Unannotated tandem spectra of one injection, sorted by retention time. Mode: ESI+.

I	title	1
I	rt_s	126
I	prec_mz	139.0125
m/z|Height
75.9426|5
77.9862|5
78.9961|57
79.0186|5
86.9927|11
87.9773|6
88.9940|12
89.8935|4
93.9835|6
95.0066|5
95.9981|7
97.0070|100
101.9959|5
104.9569|4
105.9687|8
106.0069|6
107.9454|5
108.9897|4
109.0119|8
117.1539|6
120.9856|4
123.9778|5

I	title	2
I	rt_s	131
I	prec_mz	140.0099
m/z|Height
76.9598|15
79.0165|21
80.9917|13
96.9689|9
97.0056|100
99.0040|77
101.9950|36
106.9547|10
108.9974|12
109.0108|13
109.9739|9
115.0513|8
122.9314|14
122.9659|10
124.9664|12
127.9502|4
129.9703|12
137.0126|10

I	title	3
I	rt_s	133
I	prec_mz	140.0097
m/z|Height
78.9944|22
80.9754|8
80.9959|8
86.9922|6
90.9899|6
93.9678|9
95.0157|20
95.9876|12
97.0065|100
99.0008|17
101.9936|8
108.9847|7
109.0108|17
110.0064|18
117.0131|15
122.9670|8
124.9598|7
125.9725|7
126.9622|6
128.9400|9

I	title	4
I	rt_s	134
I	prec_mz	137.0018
m/z|Height
76.9967|10
77.9863|46
80.0101|5
86.0038|45
86.9922|54
87.9277|10
91.9805|4
95.0079|82
95.0626|4
95.9984|100
97.0018|8
99.9939|3
101.9986|4
104.0131|50
116.0060|13
120.9655|6
125.0095|6

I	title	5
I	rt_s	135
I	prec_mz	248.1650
m/z|Height
91.9053|7
92.8999|27
97.0064|8
101.0587|17
115.0550|10
132.0818|7
148.1103|37
149.1120|8
153.8938|11
155.8884|22
159.0063|19
160.0109|13
168.9185|8
170.9131|16
171.9068|8
173.9019|35
187.9282|11
188.9253|45
191.9118|24
206.9312|8
207.0534|7
248.1642|100

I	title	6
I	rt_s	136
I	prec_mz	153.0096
m/z|Height
75.9759|3
78.9946|26
88.9872|6
97.0069|100
100.0080|3
101.0127|11
104.9934|8
106.9594|5
106.9718|5
108.9899|7
109.0120|7
110.0179|6
111.0203|5
118.0164|4
118.9248|3
122.9664|6
123.0095|17
124.9865|5
138.9965|12
140.9799|21
141.0158|10
141.9881|9

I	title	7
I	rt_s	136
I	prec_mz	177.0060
m/z|Height
76.9959|5
77.9856|3
86.0032|39
86.9966|20
87.9271|3
87.9987|4
91.0520|6
95.0091|100
96.0039|30
97.0042|6
104.0141|46
105.0113|16
106.0115|4
108.9936|5
110.9882|3
116.0052|43
117.0051|15
118.0008|7
125.0116|16
126.0089|13
137.9988|3
147.0054|13

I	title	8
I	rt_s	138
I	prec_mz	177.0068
m/z|Height
77.9884|6
78.9903|8
86.0036|45
86.9946|33
87.9965|13
91.0559|7
95.0093|100
95.0658|4
96.0049|39
97.0039|15
104.0137|69
105.0127|18
106.0102|7
108.9961|11
116.0045|30
117.0035|24
118.0007|12
125.0100|12
126.0103|12
146.0049|10
147.0061|20
174.9855|7

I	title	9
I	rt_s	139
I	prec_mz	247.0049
m/z|Height
90.9030|14
95.0633|4
97.0050|4
108.9134|10
118.9109|5
123.0071|4
125.0005|14
125.9712|8
140.9973|13
143.0130|22
143.9819|28
153.8924|21
157.0122|10
159.0059|79
168.9183|29
168.9904|16
171.9050|43
186.9274|100
187.0018|65
187.9309|6
189.9162|15
204.9350|10

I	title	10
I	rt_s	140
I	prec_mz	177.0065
m/z|Height
76.9969|3
77.9918|5
86.0026|30
86.9952|8
87.9997|5
91.0542|7
95.0087|100
96.0067|26
97.0010|9
99.0072|3
104.0138|39
105.0127|16
107.0009|5
108.9940|4
116.0054|25
117.0027|9
117.9976|8
125.0097|7
126.0088|8
146.0083|6
147.0092|6

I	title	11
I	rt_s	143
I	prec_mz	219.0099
m/z|Height
78.9945|8
79.0191|9
97.0101|19
119.0074|5
122.9853|15
123.9900|4
125.9742|9
134.9586|8
139.0060|7
140.9960|6
143.9326|9
143.9821|54
145.9787|16
148.1089|9
155.9215|4
158.9535|18
159.0076|100
161.0047|4
201.0011|4
202.0018|5
215.0189|4
219.0098|15

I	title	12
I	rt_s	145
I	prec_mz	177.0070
m/z|Height
86.0031|34
86.9949|20
87.9968|7
95.0084|100
96.0055|42
97.0041|11
104.0142|52
105.0130|26
106.0104|4
107.0035|3
107.9966|5
108.9934|9
109.9931|8
116.0061|28
117.0039|22
118.0008|17
125.0090|21
146.0072|14
147.0050|12

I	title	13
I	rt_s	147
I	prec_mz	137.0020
m/z|Height
71.0061|4
76.9941|3
77.9870|27
80.0150|3
86.0025|34
86.8953|3
86.9924|96
87.9291|5
95.0087|100
95.9976|73
97.0048|13
99.0036|7
100.0228|4
103.9902|3
104.0131|43
105.9913|3
107.9878|3
116.0052|11
116.9935|5
120.9641|4

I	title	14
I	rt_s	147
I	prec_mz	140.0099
m/z|Height
78.9944|24
79.0202|66
80.9916|74
88.0008|34
97.0055|100
99.0042|86
118.9951|22
119.0152|38
121.9557|31
124.9605|64
125.0004|16
125.9737|14
126.9834|27
128.9522|19
131.9928|32

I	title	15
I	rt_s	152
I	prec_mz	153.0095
m/z|Height
70.9534|5
76.9615|4
78.9952|32
79.0206|8
90.9792|11
97.0068|100
101.0122|12
106.9632|5
108.9881|18
109.0130|5
110.0155|20
115.0189|5
118.0156|11
120.9422|4
123.0097|16
127.0059|8
137.9234|4
139.0025|20
140.0117|5
140.9800|37
141.0148|41
141.9837|11

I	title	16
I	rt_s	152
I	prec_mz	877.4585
m/z|Height
79.0198|100
115.0425|23
119.0849|17
133.1026|20
135.1163|19
145.1017|18
161.1335|21
173.1340|26
187.1493|47
201.1643|21
203.1426|20
205.1611|18
219.1737|22
405.3165|28
439.3248|38
441.3299|18
451.3196|57
452.3225|19
469.3309|48
487.3437|92
488.3483|53
505.3519|19

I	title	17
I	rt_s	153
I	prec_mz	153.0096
m/z|Height
74.9309|19
78.9941|27
88.9821|6
88.9927|7
90.9796|16
97.0069|100
101.0131|20
104.9941|23
108.9904|7
109.0113|7
110.0179|12
116.9191|3
118.0152|11
118.9840|11
120.9885|6
123.0087|28
124.9847|14
132.0141|4
138.9995|7
140.9792|15
141.0144|30
141.9878|5

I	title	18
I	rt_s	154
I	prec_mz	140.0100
m/z|Height
78.9679|12
78.9957|25
80.9932|53
81.0260|14
88.9923|37
90.9877|31
97.0058|57
99.0024|100
101.9948|16
106.9604|16
108.9877|21
110.0107|12
111.0033|8
115.0040|8
117.0134|14
118.9951|10
119.9731|12
122.9804|12
124.9673|62
124.9916|6
125.9674|11
126.9734|14

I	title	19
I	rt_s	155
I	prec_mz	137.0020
m/z|Height
77.9877|12
86.0028|19
86.9923|71
87.0676|4
87.9295|5
88.9872|4
95.0086|100
95.9979|38
97.0041|7
103.0049|3
104.0146|71
105.0054|5
107.9968|4
116.0053|6
116.9961|3
125.0109|8

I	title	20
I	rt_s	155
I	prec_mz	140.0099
m/z|Height
78.9980|35
80.9933|31
86.9924|6
92.9897|5
93.9827|25
97.0072|100
99.0028|60
104.9390|10
104.9575|10
107.9639|7
109.9737|7
110.0140|10
115.0151|10
117.0150|31
122.0156|8
122.9825|9
124.9660|40
125.9681|13
129.9661|7

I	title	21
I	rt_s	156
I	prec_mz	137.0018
m/z|Height
77.9875|14
85.9790|3
86.0028|26
86.9648|7
86.9927|72
87.9254|9
95.0093|100
95.9140|3
95.9755|3
95.9985|57
96.9981|12
98.8923|3
99.0056|3
104.0149|48
116.0055|16
116.9965|8
125.0106|11

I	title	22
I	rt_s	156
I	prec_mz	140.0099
m/z|Height
79.0013|46
80.9939|20
88.9893|8
89.0068|15
95.9451|13
95.9779|9
97.0065|100
99.0041|65
108.9676|8
115.0201|14
117.0126|5
118.0160|25
119.0024|21
122.9867|12
123.9907|15
124.9642|38
137.9632|11

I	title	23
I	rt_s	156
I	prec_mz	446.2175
m/z|Height
87.0436|7
119.0486|7
147.0431|21
184.0761|5
198.0897|3
200.0690|4
201.1513|4
226.0865|9
228.1062|3
230.0845|5
242.0813|6
244.1010|4
284.1661|3
300.1612|11
328.1554|3
360.1794|7
370.2003|4
386.1976|8
414.1911|16
415.1902|3
428.2158|4
446.2201|100

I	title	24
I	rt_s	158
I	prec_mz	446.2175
m/z|Height
87.0438|11
119.0496|4
135.0421|6
157.0897|4
163.0385|25
188.0705|4
201.1526|4
226.0858|5
230.0865|4
242.0784|6
270.1166|3
272.1667|3
284.1651|3
300.1566|8
325.0928|7
351.1752|4
360.1837|7
370.2021|4
386.1979|11
387.2036|5
414.1893|9
446.2202|100

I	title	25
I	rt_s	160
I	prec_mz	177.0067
m/z|Height
76.9970|5
77.9892|4
79.0186|4
86.0036|23
86.9964|15
87.9974|10
91.0535|5
95.0091|100
96.0061|35
97.0050|8
104.0142|43
105.0127|13
108.9929|7
116.0051|34
117.0024|17
117.9996|9
125.0107|8
126.0095|4
146.0070|8
147.0046|6

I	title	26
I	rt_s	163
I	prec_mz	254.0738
m/z|Height
79.0207|26
85.0283|20
98.9748|29
109.0655|18
110.9749|15
116.9855|28
121.0646|15
128.9864|35
152.9891|31
165.0082|17
173.0259|17
173.0434|24
191.0394|23
209.0495|70
223.0656|20
224.0728|18
225.0446|20
225.0804|19
227.0603|100
237.0311|16
241.0769|41
243.0902|30

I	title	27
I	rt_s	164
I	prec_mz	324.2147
m/z|Height
85.0273|1
119.0188|1
121.0638|1
121.1069|1
140.9911|1
153.8895|1
159.0062|2
168.9187|2
168.9541|1
168.9923|2
171.9047|1
186.9259|3
187.0011|2
204.0345|1
225.0234|1
246.9383|1
247.0044|1
265.1480|1
265.1804|11
266.1787|3
295.1661|1
324.2161|100

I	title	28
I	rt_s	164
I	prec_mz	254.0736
m/z|Height
79.0210|29
98.9750|56
105.0675|26
110.9754|31
134.9780|37
146.9958|33
152.9874|48
173.0317|31
191.0375|27
195.0050|34
201.0425|27
207.0333|45
209.0491|68
219.0195|25
223.0663|25
224.0703|47
225.0452|53
225.0809|39
227.0592|100
239.0594|24
241.0739|58
243.0894|70

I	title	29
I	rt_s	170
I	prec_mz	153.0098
m/z|Height
74.9275|7
78.9955|25
79.0222|13
87.9089|8
88.9945|13
90.9792|9
97.0064|100
100.0033|8
101.0144|12
104.9976|21
106.9982|7
107.9450|9
108.9470|5
108.9901|6
109.0089|9
110.0175|23
123.0067|11
140.9488|5
140.9795|16
141.0154|27
141.9867|37
142.9765|7

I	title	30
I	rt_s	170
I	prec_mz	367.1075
m/z|Height
77.0600|24
105.0328|35
105.0679|37
119.0570|25
152.9889|33
165.0001|24
193.0518|38
205.0484|52
213.0794|35
214.0887|45
217.0776|21
229.0743|28
247.0255|25
247.0856|100
253.0790|26
258.1007|21
267.0476|27
284.1664|75
289.0967|21
289.1353|24
295.0822|21
329.1537|22

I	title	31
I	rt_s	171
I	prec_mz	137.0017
m/z|Height
76.9983|14
77.0866|4
77.9868|24
78.0039|3
86.0026|31
86.9926|93
87.9974|10
95.0078|100
95.9981|55
96.9940|3
97.0086|3
99.0079|3
102.9492|9
103.9870|3
104.0138|50
105.0152|5
107.0012|6
108.0080|3
116.0047|7
125.0114|8

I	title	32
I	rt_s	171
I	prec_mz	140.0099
m/z|Height
77.9622|14
78.9948|38
80.9944|8
81.0157|16
90.9917|26
97.0083|71
99.0029|100
107.0072|14
110.0082|14
113.9910|6
117.0131|12
118.0147|11
124.9648|10
125.0021|24

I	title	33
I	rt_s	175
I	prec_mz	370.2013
m/z|Height
87.0426|11
107.0645|7
136.9308|9
154.9528|7
172.9553|10
190.9649|12
200.0789|10
202.0851|8
213.0784|11
214.9476|16
226.0880|14
227.0932|13
232.9592|12
238.0882|9
240.0991|6
250.0405|6
255.1255|8
284.1613|13
292.9626|6
322.6681|7
326.1476|7
370.2030|100

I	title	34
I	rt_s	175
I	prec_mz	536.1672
m/z|Height
85.0274|13
139.1134|11
169.0869|6
180.0209|28
217.0302|7
232.0526|34
233.0572|7
234.0502|8
248.0493|14
298.0669|8
310.0462|18
311.0504|8
318.1253|8
362.0819|21
378.0744|10
448.1529|100
449.1616|22
450.1497|13
451.1385|10
476.1560|7
494.1604|29
536.1683|96

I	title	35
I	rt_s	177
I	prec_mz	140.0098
m/z|Height
71.9764|7
78.9955|28
80.9928|9
88.9928|42
90.9878|13
97.0072|100
99.0027|69
107.9618|9
117.0159|11
119.0122|9
119.9972|10
122.9855|9
124.9653|8
125.0131|12
125.9529|6
127.9450|12

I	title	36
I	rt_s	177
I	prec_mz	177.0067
m/z|Height
76.9969|9
77.9871|6
86.0032|32
86.9941|11
87.9967|8
91.0527|7
95.0088|100
96.0049|30
97.0027|15
99.0074|4
104.0137|50
105.0123|19
106.0123|4
108.9927|8
110.9848|5
116.0057|21
117.0031|18
117.9998|14
125.0106|10
126.0091|11
146.0085|9
147.0064|16

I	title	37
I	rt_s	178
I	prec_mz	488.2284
m/z|Height
87.0448|6
184.0764|4
215.0912|4
230.0807|4
242.0829|4
243.0877|3
256.0953|4
258.1423|4
284.1694|4
299.1136|3
300.1553|15
328.1576|3
342.1277|4
342.1630|3
360.1796|4
370.1238|4
370.2026|4
374.0793|3
386.1975|5
403.1958|5
414.1862|4
488.2281|100

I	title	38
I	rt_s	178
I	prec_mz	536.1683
m/z|Height
83.0486|5
85.0271|9
139.1136|9
180.0207|21
182.0167|5
231.0468|11
232.0515|19
233.0589|9
244.0547|4
244.1188|4
248.0444|5
270.0707|4
310.0486|19
316.0715|6
318.1229|7
320.0781|5
362.0819|9
448.1527|100
449.1560|22
451.1419|9
494.1658|17
536.1725|50

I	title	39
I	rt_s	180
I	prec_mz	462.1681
m/z|Height
85.0260|4
222.0297|3
223.0409|10
224.0389|2
236.0395|2
247.0407|3
248.0471|2
260.0462|6
261.0551|14
262.0613|5
263.0646|2
274.0630|12
275.0708|4
276.0571|2
288.0812|8
292.0353|3
302.0938|11
316.1086|2
332.1411|14
333.1474|3
388.1340|2
462.1689|100

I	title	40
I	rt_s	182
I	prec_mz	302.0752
m/z|Height
79.0207|76
86.0025|62
88.9403|23
95.0084|100
104.0137|33
105.0390|20
106.9988|18
116.0036|76
118.9995|16
125.0101|26
129.0720|25
134.9772|35
137.0061|20
141.0619|19
146.9974|19
152.9888|37
169.0635|16
182.1071|16
241.9539|16
255.0579|18
263.1167|17
299.1315|24

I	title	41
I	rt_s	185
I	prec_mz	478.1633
m/z|Height
85.0279|7
234.0309|4
247.0387|26
248.0444|4
249.0347|4
255.0910|4
259.0514|10
260.0497|4
270.1481|3
273.0598|4
275.0715|6
400.1776|8
406.1065|5
432.1599|3
435.1459|55
436.1520|15
437.1437|7
442.1869|21
443.1972|8
460.1555|10
463.1385|4
478.1647|100

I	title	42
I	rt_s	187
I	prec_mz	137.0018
m/z|Height
74.9746|3
76.9968|4
77.9858|25
80.0095|7
86.0030|35
86.9930|57
87.0975|3
95.0080|100
95.9987|82
97.0065|5
99.0090|4
99.9871|3
102.9493|9
104.0136|32
106.9863|3
108.0090|5
111.9580|3
116.0067|16
125.0112|7

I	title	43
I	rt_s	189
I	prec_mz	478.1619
m/z|Height
117.0738|10
225.0890|11
234.0299|8
247.0428|32
248.0420|11
249.0360|11
259.0557|12
270.1480|8
274.0742|8
275.0752|8
288.0440|8
312.1420|8
340.2217|8
400.1769|9
435.0843|9
435.1403|45
436.1664|9
437.1454|9
442.1938|14
443.1910|14
460.1560|10
478.1644|100

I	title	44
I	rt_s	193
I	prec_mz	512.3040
m/z|Height
109.0674|13
133.0644|14
157.1032|15
169.0994|15
183.1139|25
193.0991|14
209.1327|15
211.1243|14
218.1500|16
225.1618|23
232.1723|14
253.1567|28
255.1780|18
281.1557|19
314.2461|16
366.2443|100
367.2432|28
384.2518|47
385.2485|25
416.2744|23
417.2852|14
418.1450|17

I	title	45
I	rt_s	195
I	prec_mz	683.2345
m/z|Height
82.0290|5
84.0432|28
102.0545|14
107.0481|4
119.0482|4
121.0644|18
130.0490|7
147.0432|25
232.0521|16
245.0558|4
252.0861|4
302.1305|77
303.1329|14
304.1287|17
312.1573|4
390.1460|7
595.2245|84
596.2258|20
597.2184|10
641.2274|6
642.2357|3
683.2382|100

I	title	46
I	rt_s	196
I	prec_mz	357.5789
m/z|Height
85.0255|29
98.9759|54
116.9863|48
134.9967|100
153.0094|40
158.9989|19
170.9545|32
176.9903|44
188.9680|37
195.0001|56
207.0094|19
213.0066|27
232.0524|28
237.0114|17
244.0573|29
245.0601|53
258.0323|17
261.0345|22
262.0830|30
302.1284|37
329.1109|20
330.1171|22

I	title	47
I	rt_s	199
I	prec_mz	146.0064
m/z|Height
71.9291|14
72.9379|17
77.9876|8
78.9923|16
81.9627|14
86.0040|33
86.9920|42
87.9026|9
88.9670|18
90.9475|21
95.0083|100
96.0008|28
100.9408|14
107.0215|9
108.9661|18
115.9834|9
116.0059|16
116.9081|15
125.9620|10
127.9790|16
134.9190|32
136.9179|34

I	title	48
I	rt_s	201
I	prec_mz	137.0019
m/z|Height
73.9841|9
76.9997|6
77.9878|22
80.0112|5
86.0029|40
86.9919|96
87.0173|5
87.9281|5
87.9974|12
95.0084|94
95.9990|100
97.0015|19
103.9887|7
104.0139|52
105.9398|4
106.9998|5
108.0096|10
116.0045|25
118.0013|5
119.9184|6
125.0098|9
134.9782|4

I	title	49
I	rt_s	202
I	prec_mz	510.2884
m/z|Height
105.0683|19
133.0997|15
135.0795|27
138.0917|14
149.0595|21
149.0970|15
173.0919|20
174.0942|14
225.1245|20
227.1436|41
234.1505|33
248.1720|22
251.1446|35
269.1537|55
271.1750|15
296.1993|15
364.2263|17
382.2366|100
383.2463|18
400.2472|100
414.2672|63
432.2768|66

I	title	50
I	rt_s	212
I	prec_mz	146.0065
m/z|Height
70.9546|14
72.9357|15
76.9968|15
77.9868|18
86.0009|20
86.9922|15
88.9975|20
89.9397|16
90.9479|81
94.9292|18
95.0086|59
99.0055|17
102.9553|37
104.0141|100
109.9575|18
116.0034|17
116.9101|36
123.9915|17
125.1536|17
134.8809|18
134.9194|32
135.9200|35

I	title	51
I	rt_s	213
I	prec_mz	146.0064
m/z|Height
71.9225|15
72.9313|29
74.9923|17
77.9854|19
86.9913|27
87.9015|13
88.9677|45
89.9402|19
89.9662|16
90.9470|28
95.0072|100
96.0025|29
97.0012|17
104.0162|14
108.9591|34
116.9789|13
117.9632|21
124.9892|19
134.9190|26
135.9203|21
138.9329|12
142.9436|12

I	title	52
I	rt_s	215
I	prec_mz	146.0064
m/z|Height
70.9553|12
73.9342|16
77.9880|28
85.9222|32
88.9510|11
90.9385|11
95.0109|100
100.9387|12
104.0144|34
116.9082|10
116.9791|12
117.9153|10
118.9034|11
119.9224|16
119.9476|13
122.9174|12
123.9930|28
124.9898|16
129.9100|13
134.9217|68
135.9205|17
136.9141|30

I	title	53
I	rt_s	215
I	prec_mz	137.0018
m/z|Height
76.9968|11
77.9863|16
78.0128|9
80.0086|4
86.0050|19
86.9929|83
87.9976|11
90.9928|4
95.0091|100
95.9972|55
97.0041|10
99.0082|7
104.0138|51
107.9926|3
116.0053|17
117.9974|4
125.0118|30

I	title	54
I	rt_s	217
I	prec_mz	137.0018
m/z|Height
76.9982|8
77.9875|36
78.9486|4
78.9943|7
86.0034|12
86.9927|82
95.0090|77
95.9976|100
97.0052|4
99.0056|4
103.9895|9
104.0136|30
116.0041|15
120.9629|4
125.0085|9
126.0076|9

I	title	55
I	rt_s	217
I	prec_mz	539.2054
m/z|Height
85.0259|8
148.0673|7
234.0483|13
235.0498|6
237.1127|7
245.0609|6
246.0505|7
247.0585|17
248.0630|12
249.0410|8
260.0654|9
303.1329|6
304.1299|20
449.1767|20
450.1875|90
451.1905|100
452.1882|20
453.1852|8
454.1825|7
496.1937|8
497.2044|13
539.2075|38

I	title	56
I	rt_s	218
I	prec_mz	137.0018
m/z|Height
74.0112|3
76.9979|7
77.9865|23
78.9876|4
86.0037|37
86.9918|100
87.0943|3
95.0082|85
95.9995|51
96.9970|10
100.9824|9
104.0119|40
105.0048|6
109.9889|6
116.0067|26
120.9612|9
125.0120|3

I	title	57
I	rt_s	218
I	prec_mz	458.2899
m/z|Height
81.0688|47
95.0866|56
107.0490|25
107.0869|100
111.0788|23
119.0870|23
135.1145|58
138.0914|48
154.9867|25
157.1005|21
159.1152|26
166.0859|30
176.1264|24
194.1194|29
203.1437|40
232.1343|31
283.1720|41
362.1932|34
362.2547|22
404.2614|27
440.2675|21
440.3339|33

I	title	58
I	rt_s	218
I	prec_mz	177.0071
m/z|Height
76.9955|5
77.9883|5
78.9921|6
86.0030|54
86.9920|16
87.9968|10
95.0086|100
96.0049|38
97.0042|18
104.0141|74
105.0128|14
107.0019|4
116.0047|36
117.0027|23
117.9998|10
125.0095|10
126.0080|10
127.0062|3
146.0080|5
147.0049|17
148.0029|3

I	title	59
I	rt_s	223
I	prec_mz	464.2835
m/z|Height
93.0673|5
96.0444|5
99.0772|4
122.0625|4
131.0835|7
140.1080|4
147.1144|9
161.0934|5
166.0851|28
178.0827|4
187.1543|5
203.1787|4
211.1490|4
232.1726|6
272.2013|4
273.1792|6
350.2562|8
368.2595|27
369.2586|6
386.2704|100
387.2701|18
429.2625|4

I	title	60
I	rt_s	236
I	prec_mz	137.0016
m/z|Height
71.9469|5
77.9861|5
82.9265|7
86.0023|30
86.8739|7
86.9946|33
87.0280|10
87.9996|10
95.0090|100
95.9985|42
99.0068|8
104.0140|53
109.0069|7
116.0050|15
120.0001|6
125.0085|8
134.9196|5

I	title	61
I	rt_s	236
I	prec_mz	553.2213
m/z|Height
78.0626|10
95.0106|11
96.0155|8
99.0413|20
102.0629|34
118.0934|11
127.0375|20
128.0450|7
130.0589|24
159.0674|10
162.0847|64
163.0904|16
164.0955|11
234.0440|7
463.1992|11
464.2108|75
465.2082|100
466.2171|50
467.2260|9
510.2197|7
511.1993|8
553.2236|42

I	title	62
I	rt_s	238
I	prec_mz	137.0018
m/z|Height
77.9873|40
80.0482|9
86.0045|33
86.9918|100
95.0095|89
95.9962|91
104.0138|47
108.0090|8
108.9814|12
116.0043|55
125.0108|29

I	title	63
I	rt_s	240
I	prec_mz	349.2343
m/z|Height
109.0660|10
131.0810|9
145.0965|7
153.0699|8
169.1023|12
182.1086|8
215.1879|15
255.0831|7
279.2049|9
349.2363|100

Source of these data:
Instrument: Maxis II HD Bruker q-TOF
Sample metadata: run type: standard
Data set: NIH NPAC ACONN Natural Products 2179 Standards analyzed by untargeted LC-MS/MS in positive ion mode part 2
